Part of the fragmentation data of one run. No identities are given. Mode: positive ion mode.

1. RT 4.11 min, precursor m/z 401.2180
mz,intensity
114.097,12
123.087,12
125.089,31
163.077,33
165.010,16
181.114,13
189.109,13
227.137,26
261.122,14
281.150,14
329.214,14
368.111,14
383.194,13
401.223,100

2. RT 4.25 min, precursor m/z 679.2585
mz,intensity
133.064,6
245.066,5
295.071,5
337.103,70
338.103,14
363.220,6
365.132,100
365.202,5
365.937,5
366.139,19
386.161,6
395.059,6
449.281,5
677.361,8

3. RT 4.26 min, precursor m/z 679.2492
mz,intensity
99.076,6
235.123,6
235.140,5
245.996,6
283.165,5
337.101,69
337.184,6
338.099,20
351.199,5
363.142,7
365.132,100
365.204,6
366.135,19
367.124,5

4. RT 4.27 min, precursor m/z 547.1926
mz,intensity
192.058,9
227.132,9
228.157,11
233.071,14
251.179,9
307.150,13
337.104,100
338.106,28
341.222,9
348.887,9
407.058,11
529.302,9
531.281,9
545.266,13

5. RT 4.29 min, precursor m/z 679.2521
mz,intensity
209.090,6
337.046,8
337.103,82
338.103,6
339.094,7
351.225,7
361.137,6
365.136,100
365.188,18
366.097,7
366.138,34
367.142,17
381.224,6
407.208,7

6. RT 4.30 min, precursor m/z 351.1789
mz,intensity
108.962,20
122.077,17
133.090,16
153.994,19
185.016,21
187.118,16
209.084,19
235.179,19
237.094,21
251.122,20
332.261,16
349.153,36
349.198,63
351.180,100

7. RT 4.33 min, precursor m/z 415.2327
mz,intensity
97.101,24
107.081,18
125.097,22
171.096,8
183.105,7
189.116,24
227.124,39
243.119,10
258.149,8
264.158,7
379.208,9
397.157,7
397.233,20
415.227,100

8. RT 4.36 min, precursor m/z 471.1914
mz,intensity
91.053,29
132.119,26
175.144,45
191.112,26
192.115,29
223.053,38
227.128,44
261.114,100
293.210,33
301.097,27
331.216,27
411.017,28
415.113,27
455.214,30

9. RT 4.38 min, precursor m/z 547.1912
mz,intensity
161.105,9
163.075,10
231.116,7
233.082,26
234.086,7
247.937,9
301.082,7
319.046,8
337.047,12
337.103,100
338.109,33
385.183,7
427.229,11
545.264,7

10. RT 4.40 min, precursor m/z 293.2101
mz,intensity
117.979,84
151.100,100
161.125,93
166.134,93
209.123,73
222.014,84
231.141,77
241.130,85
247.171,100
249.014,70
255.175,92
267.034,79
277.199,78
291.052,78

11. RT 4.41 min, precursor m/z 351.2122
mz,intensity
100.044,7
107.083,7
217.084,7
231.144,7
249.097,8
251.138,7
265.127,7
293.228,7
315.158,8
317.213,8
333.156,7
335.212,7
349.168,10
351.210,100

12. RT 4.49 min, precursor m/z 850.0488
mz,intensity
165.090,7
177.068,8
209.072,8
228.877,10
336.019,8
471.968,9
489.153,7
563.980,8
655.982,7
675.988,7
807.929,29
807.995,100
809.015,15
850.053,27

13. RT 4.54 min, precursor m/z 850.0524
mz,intensity
175.987,8
181.092,6
203.096,6
237.950,6
482.315,7
563.949,8
563.980,9
655.976,8
675.957,7
676.001,7
807.998,100
808.962,11
808.996,14
850.041,26

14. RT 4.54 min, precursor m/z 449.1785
mz,intensity
95.088,49
132.106,39
134.102,50
181.091,38
220.103,49
244.145,41
281.147,39
306.136,42
335.086,43
337.034,59
351.177,48
393.029,43
429.256,46
447.230,100

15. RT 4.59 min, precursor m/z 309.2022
mz,intensity
159.067,17
185.140,19
189.062,18
189.103,18
193.120,17
237.095,15
249.145,20
257.193,15
289.074,15
290.209,16
291.197,20
293.218,21
307.151,23
309.202,100

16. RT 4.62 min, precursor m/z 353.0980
mz,intensity
87.027,58
111.047,49
149.091,50
167.099,57
189.121,59
209.156,52
237.181,51
316.192,56
319.198,52
323.220,74
335.213,63
343.146,58
351.184,100
351.214,54

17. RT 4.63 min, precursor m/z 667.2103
mz,intensity
193.120,8
233.049,9
335.020,9
335.171,12
337.108,64
351.184,12
353.021,12
353.097,100
353.190,17
353.222,11
354.103,16
365.124,9
563.310,8
665.315,10

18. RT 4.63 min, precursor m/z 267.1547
mz,intensity
109.102,24
123.116,19
151.152,15
172.006,7
215.177,18
217.156,15
220.011,14
233.164,13
240.117,17
245.021,11
265.178,17
267.156,100

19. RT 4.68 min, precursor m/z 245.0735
mz,intensity
206.040,91
217.063,100
225.145,77
227.085,75

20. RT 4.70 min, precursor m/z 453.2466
mz,intensity
131.073,29
149.063,24
179.001,24
185.100,30
210.153,21
223.127,21
283.035,21
335.159,26
369.227,24
450.245,23
451.184,32
451.232,27
451.282,32
453.247,100

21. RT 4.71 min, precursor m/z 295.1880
mz,intensity
83.051,22
95.095,21
133.074,24
151.115,27
159.116,24
177.115,30
177.156,21
181.127,31
209.115,39
217.148,19
277.182,24
277.212,26
279.228,25
295.190,100

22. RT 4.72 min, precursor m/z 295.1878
mz,intensity
99.040,64
99.066,50
119.094,84
123.112,50
125.082,51
164.112,52
169.113,56
173.119,50
203.145,56
209.124,62
241.194,50
257.203,52
277.213,91
279.230,100

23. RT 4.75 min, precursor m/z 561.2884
mz,intensity
95.080,71
105.063,68
213.116,84
227.131,100
233.068,72
293.166,91
321.104,68
337.104,97
337.166,81
345.152,80
351.217,90
397.225,67
400.065,72
418.208,70

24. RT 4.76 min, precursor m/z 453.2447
mz,intensity
165.126,8
191.051,8
207.085,9
209.098,9
209.126,8
221.079,8
235.107,8
265.003,11
276.145,11
279.196,8
311.204,9
399.244,9
451.252,27
453.247,100

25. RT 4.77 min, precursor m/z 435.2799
mz,intensity
95.050,7
109.104,12
123.089,6
127.117,6
139.050,37
165.126,9
195.087,6
277.122,6
329.179,6
418.273,8
419.275,6
433.253,19
433.285,7
435.282,100

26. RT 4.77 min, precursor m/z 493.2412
mz,intensity
125.097,23
163.116,15
175.113,19
245.069,16
251.159,18
281.036,15
285.054,15
296.188,19
319.045,18
375.042,16
377.204,25
490.206,22
491.267,30
493.238,100

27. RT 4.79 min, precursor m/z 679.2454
mz,intensity
211.097,5
296.056,5
337.052,11
337.099,60
338.092,7
338.108,8
365.134,100
366.090,6
366.139,18
367.134,8

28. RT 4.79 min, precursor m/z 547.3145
mz,intensity
224.086,10
233.076,13
261.074,12
275.074,9
335.178,10
336.103,9
337.110,100
338.098,21
339.068,10
359.190,23
387.211,11
491.272,9
529.305,10
544.339,10

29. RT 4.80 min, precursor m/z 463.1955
mz,intensity
113.100,12
142.035,10
159.000,12
201.063,11
225.107,11
227.134,12
228.133,18
262.253,13
347.082,18
347.107,23
408.306,13
443.269,11
461.212,24
463.190,100

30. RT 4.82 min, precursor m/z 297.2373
mz,intensity
151.155,31
158.126,31
163.147,46
165.082,43
173.091,30
175.145,33
179.146,33
179.181,32
209.079,30
241.195,29
257.244,33
279.181,62
279.233,100
295.211,29

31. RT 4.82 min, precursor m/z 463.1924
mz,intensity
115.077,15
141.095,16
185.124,15
227.129,28
245.119,18
255.155,15
321.095,16
438.269,19
444.219,15
444.272,24
447.300,17
460.220,16
461.244,22
463.196,100

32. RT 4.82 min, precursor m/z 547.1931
mz,intensity
157.087,9
160.077,11
233.036,10
233.081,11
234.045,9
234.091,9
319.224,9
335.219,13
335.658,10
337.105,100
338.095,11
365.113,9
512.303,10
545.311,12

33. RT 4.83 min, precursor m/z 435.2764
mz,intensity
95.046,20
97.104,26
139.048,100
185.084,34
195.042,23
246.124,22
263.078,31
275.161,21
318.162,32
373.174,20
383.157,28
417.243,35
433.055,30
433.265,65

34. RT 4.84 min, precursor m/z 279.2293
mz,intensity
91.059,17
95.088,14
97.103,27
107.078,18
137.140,18
159.027,20
170.107,15
173.102,17
175.160,16
194.081,32
233.126,14
250.206,13
261.194,25
279.228,100

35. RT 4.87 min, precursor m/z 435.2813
mz,intensity
145.084,51
189.108,54
215.025,55
218.092,62
227.123,56
233.120,63
248.120,56
263.177,60
317.123,65
396.204,57
417.268,93
419.272,100
433.174,80
433.245,78

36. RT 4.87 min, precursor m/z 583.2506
mz,intensity
141.087,16
177.136,16
267.151,33
293.186,15
319.191,20
337.100,100
337.207,19
338.079,17
338.105,28
406.198,15
408.211,17
434.930,15
527.255,15
581.279,19

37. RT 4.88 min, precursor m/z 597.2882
mz,intensity
96.090,9
247.205,8
295.190,9
304.196,10
313.173,9
337.098,8
356.205,10
359.182,8
409.170,11
409.192,17
423.241,7
437.206,8
595.324,13
597.280,100

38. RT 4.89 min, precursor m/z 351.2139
mz,intensity
106.043,11
151.106,18
179.112,12
209.109,12
217.060,13
221.075,12
224.097,13
237.163,13
240.115,13
264.130,16
292.112,13
349.167,18
349.199,43
351.210,100

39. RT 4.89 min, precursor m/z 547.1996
mz,intensity
141.093,11
187.083,11
197.112,10
231.126,9
233.082,20
279.170,9
279.236,9
337.104,100
338.054,10
338.115,37
339.248,9
347.001,11
545.228,12
545.283,11

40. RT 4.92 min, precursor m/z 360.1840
mz,intensity
76.040,14
102.061,14
157.080,13
163.075,100
164.079,16
183.185,10
201.168,11
221.151,10
239.126,9
299.238,15
342.211,10
344.161,13
358.158,9
358.228,9

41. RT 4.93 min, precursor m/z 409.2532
mz,intensity
95.089,8
187.088,8
205.091,11
233.053,10
247.143,15
272.178,8
279.110,8
282.054,9
339.197,9
365.160,8
370.170,9
385.200,8
393.298,8
409.250,100

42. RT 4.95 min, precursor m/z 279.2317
mz,intensity
107.087,60
113.096,72
129.114,66
153.073,55
175.148,66
177.149,64
183.135,100
189.168,58
197.013,77
221.152,67
233.146,73
234.218,79
242.147,63
243.092,58

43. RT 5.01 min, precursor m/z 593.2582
mz,intensity
210.082,22
213.054,24
227.104,23
279.147,100
281.137,22
295.237,21
335.208,23
337.106,61
337.196,21
338.097,23
353.234,22
381.218,24
407.195,23
591.343,38

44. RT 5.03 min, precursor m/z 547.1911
mz,intensity
191.091,10
233.073,22
234.054,10
245.142,13
261.128,11
301.939,10
307.094,15
308.103,10
337.103,100
338.097,20
339.140,10
355.206,10
387.248,10
529.292,11

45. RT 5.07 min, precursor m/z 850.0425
mz,intensity
175.983,7
254.123,8
295.173,7
328.972,9
378.917,7
415.212,8
431.954,11
543.938,8
675.929,13
675.983,9
808.004,100
808.346,7
808.997,13
850.050,30

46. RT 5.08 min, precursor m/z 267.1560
mz,intensity
107.085,17
167.110,21
193.166,14
201.034,23
223.185,13
223.205,13
231.135,23
249.146,28
250.176,17
259.080,17
261.078,18
263.063,17
265.106,17
267.154,100

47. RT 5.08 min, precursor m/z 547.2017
mz,intensity
189.083,15
217.136,18
224.162,16
233.076,23
234.076,15
261.116,15
311.229,16
337.060,20
337.101,100
338.100,29
355.106,18
359.188,20
545.337,20
545.358,18

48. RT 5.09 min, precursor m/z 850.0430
mz,intensity
248.911,8
285.019,8
297.929,11
411.943,16
451.952,9
461.988,10
675.981,13
676.000,16
807.700,10
807.862,10
807.993,100
808.956,17
809.022,13
850.049,34

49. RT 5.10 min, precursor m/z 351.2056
mz,intensity
83.064,47
95.086,34
98.976,37
170.121,35
173.116,32
245.147,42
273.137,44
316.219,46
317.170,49
325.157,34
332.156,46
333.306,39
335.192,32
349.198,100

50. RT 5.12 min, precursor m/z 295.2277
mz,intensity
93.068,46
97.102,74
126.066,41
171.096,53
189.111,73
221.121,55
237.195,47
259.204,80
261.229,49
277.203,100
277.223,90
278.196,52
279.217,80
293.215,72

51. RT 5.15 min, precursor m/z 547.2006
mz,intensity
83.054,13
195.047,10
233.079,23
233.195,10
334.170,10
337.066,14
337.106,100
338.081,16
338.116,22
339.116,20
369.225,9
511.340,13
527.291,11
545.344,27

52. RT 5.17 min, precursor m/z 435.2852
mz,intensity
121.041,17
127.105,10
153.093,9
155.011,13
171.101,11
221.044,9
229.119,10
321.248,11
367.130,9
399.239,14
415.250,9
417.263,30
433.279,11
435.283,100

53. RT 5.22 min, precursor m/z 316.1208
mz,intensity
95.085,5
97.069,4
105.034,12
149.012,7
149.060,100
150.059,17
279.221,8
280.243,7
297.243,5

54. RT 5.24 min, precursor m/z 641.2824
mz,intensity
171.100,49
209.034,47
211.137,46
227.130,84
237.123,44
245.070,100
275.120,51
301.090,72
335.212,51
337.103,94
365.128,49
453.189,90
454.176,81
639.304,50

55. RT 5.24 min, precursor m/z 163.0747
mz,intensity
105.031,41
105.066,5
134.025,13
163.073,100

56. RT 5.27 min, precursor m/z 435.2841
mz,intensity
97.104,22
121.043,55
121.103,31
175.085,23
183.132,28
195.126,25
208.024,25
245.132,28
262.148,26
277.146,32
341.091,26
398.226,21
417.270,100
418.278,23

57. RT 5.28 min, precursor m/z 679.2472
mz,intensity
143.862,5
267.120,6
318.289,4
337.105,37
338.106,11
365.132,100
365.227,7
366.060,5
366.107,10
366.147,18
367.138,7
367.193,5
677.450,4

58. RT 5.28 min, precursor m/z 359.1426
mz,intensity
105.038,17
111.120,15
161.069,11
163.071,100
179.070,40
180.045,17
207.101,11
207.140,11
281.192,18
299.217,13
301.136,12
316.124,11
323.236,12
357.229,24

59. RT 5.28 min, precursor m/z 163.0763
mz,intensity
105.034,100
105.216,11

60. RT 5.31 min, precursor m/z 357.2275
mz,intensity
111.082,17
149.050,8
163.049,9
163.075,32
175.092,18
179.038,8
235.109,8
275.197,8
295.232,10
305.242,10
315.148,8
337.235,10
355.265,20
357.228,100

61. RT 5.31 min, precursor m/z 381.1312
mz,intensity
121.101,77
155.084,52
177.062,59
187.039,55
205.116,63
215.120,60
227.061,61
245.180,59
265.256,56
293.212,62
356.196,50
363.282,73
365.223,59
379.169,100

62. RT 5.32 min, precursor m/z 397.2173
mz,intensity
105.022,27
129.054,21
174.134,26
212.152,18
227.132,25
331.153,19
331.238,22
333.138,19
362.273,22
367.126,23
375.159,19
377.229,18
395.228,29
397.219,100

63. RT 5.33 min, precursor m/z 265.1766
mz,intensity
97.064,8
176.110,8
183.080,13
200.840,7
209.122,8
229.201,9
247.138,12
249.133,7
259.116,11
265.178,100

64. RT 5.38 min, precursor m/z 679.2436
mz,intensity
335.173,5
335.189,5
335.219,8
337.104,39
338.105,17
363.206,4
365.020,4
365.078,21
365.134,100
365.201,9
366.138,28
367.139,6
387.200,4

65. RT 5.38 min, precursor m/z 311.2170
mz,intensity
137.097,31
141.088,29
161.134,31
167.035,32
183.085,33
223.114,34
225.121,38
249.212,68
251.098,32
275.193,55
277.190,32
279.277,33
293.198,100
294.200,43

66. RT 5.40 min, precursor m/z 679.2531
mz,intensity
243.105,4
335.220,4
337.104,69
338.108,24
365.064,10
365.136,100
365.201,7
366.140,26
367.143,5
367.203,8

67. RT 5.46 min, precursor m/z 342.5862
mz,intensity
105.005,9
105.034,44
106.033,5
149.060,52
161.065,5
163.075,100
164.079,9
165.077,5
183.080,5
205.121,5
220.988,10
239.979,6
281.040,5
283.023,31

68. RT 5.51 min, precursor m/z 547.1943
mz,intensity
149.052,7
233.080,51
261.096,6
267.175,9
293.179,9
305.209,7
337.098,100
338.068,9
338.105,36
339.099,6
408.062,9
489.244,6
544.338,8
545.349,7

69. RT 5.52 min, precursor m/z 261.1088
mz,intensity
112.088,11
201.157,20
211.058,6
214.993,7
240.008,9
261.105,100

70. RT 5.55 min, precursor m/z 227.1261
mz,intensity
96.086,100
153.132,85
169.128,54
179.909,55
189.093,51
209.155,70

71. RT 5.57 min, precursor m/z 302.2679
mz,intensity
109.101,7
111.042,6
113.060,8
120.099,8
157.115,5
183.173,6
226.154,6
226.213,100
226.257,7
227.195,8
227.217,19
269.165,5
283.168,6
302.267,39

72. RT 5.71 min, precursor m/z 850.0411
mz,intensity
245.929,10
247.131,9
295.213,9
319.933,11
339.930,12
471.948,10
521.279,12
535.307,12
655.929,13
675.985,13
808.000,100
808.988,18
809.035,15
850.034,33

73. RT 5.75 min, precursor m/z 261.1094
mz,intensity
184.135,82
199.129,100
216.097,71
225.192,86

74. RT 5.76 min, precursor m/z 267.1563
mz,intensity
123.110,31
150.131,55
151.118,53
163.152,44
169.163,68
209.115,64
221.065,100
239.078,76
245.067,66
249.162,47
249.219,38
251.179,41
251.197,54
262.097,39

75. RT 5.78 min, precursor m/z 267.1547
mz,intensity
105.039,17
113.087,13
125.084,5
125.124,17
207.127,16
231.148,22
231.218,14
232.205,7
249.150,25
250.174,13
251.204,18
267.151,100

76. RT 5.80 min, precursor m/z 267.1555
mz,intensity
111.113,81
125.141,54
139.085,53
143.093,78
155.112,89
167.112,68
175.153,52
181.123,49
185.081,78
249.205,48
250.149,100
250.190,67
251.167,68
251.198,54

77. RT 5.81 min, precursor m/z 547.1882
mz,intensity
93.076,11
195.094,10
233.069,26
247.058,9
251.135,8
262.113,8
267.156,8
291.174,11
292.159,9
337.069,19
337.106,100
338.102,14
428.285,11
545.347,14

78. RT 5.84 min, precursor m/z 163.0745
mz,intensity
105.035,33
163.076,100

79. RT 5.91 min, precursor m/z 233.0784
mz,intensity
179.113,13
233.081,100

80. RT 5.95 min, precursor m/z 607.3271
mz,intensity
160.992,30
265.117,52
265.147,32
266.147,41
267.155,100
311.032,29
337.110,77
365.118,41
365.147,38
366.136,31
367.135,31
372.195,39
433.205,26
589.363,28

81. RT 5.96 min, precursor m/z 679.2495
mz,intensity
337.103,100
338.105,21
365.135,64
366.138,12

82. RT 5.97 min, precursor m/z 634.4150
mz,intensity
119.094,7
143.077,6
220.103,8
293.177,8
293.208,6
337.096,8
365.133,100
366.141,26
376.245,6
407.292,6
454.354,33
472.336,9
472.357,11
632.355,8

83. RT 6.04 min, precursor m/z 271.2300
mz,intensity
109.099,11
115.075,12
125.133,12
127.116,18
135.120,13
157.129,13
235.113,13
235.143,12
235.204,13
236.210,14
237.216,11
251.203,12
253.199,13
271.226,100

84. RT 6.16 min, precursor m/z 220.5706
mz,intensity
99.075,11
105.029,46
106.036,13
160.979,16
163.079,100
182.966,14
197.014,18
214.969,12
215.024,17
219.003,12

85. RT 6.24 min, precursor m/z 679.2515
mz,intensity
133.087,7
247.206,8
337.102,45
338.110,7
365.133,100
366.133,23
367.139,4

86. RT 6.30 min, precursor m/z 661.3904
mz,intensity
89.055,35
133.068,30
133.086,44
165.095,29
177.114,45
199.128,26
261.105,31
319.232,35
335.238,23
337.084,26
365.132,63
423.207,49
659.408,33
661.393,100

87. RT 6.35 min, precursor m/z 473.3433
mz,intensity
89.056,4
133.080,4
221.148,4
235.134,3
235.211,4
267.156,4
281.140,5
303.043,4
309.177,5
353.155,3
471.012,4
471.138,18
471.256,5
473.340,100

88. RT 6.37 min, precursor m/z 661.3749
mz,intensity
319.226,6
365.018,5
365.136,100
366.131,19
367.151,5

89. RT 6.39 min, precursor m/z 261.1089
mz,intensity
208.137,72
220.113,57
237.099,100
258.996,45

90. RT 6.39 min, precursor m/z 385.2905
mz,intensity
137.136,13
203.133,9
235.186,11
247.242,10
255.244,8
300.266,8
300.289,12
331.137,12
367.082,8
367.168,12
367.304,9
369.243,8
375.229,11
385.289,100

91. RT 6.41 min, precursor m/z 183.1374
mz,intensity
98.063,6
127.073,3
138.095,6
159.975,5
165.092,5
165.979,2
167.146,8
177.984,13
183.133,100

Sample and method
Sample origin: Homo sapiens
MS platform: maXis
This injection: method: reverse phase C18, positive ESI, maXis II; treatment: decomposition of donor body outdoors; clinical group: deceased; material: skin swab; extract: 80% methanol
Data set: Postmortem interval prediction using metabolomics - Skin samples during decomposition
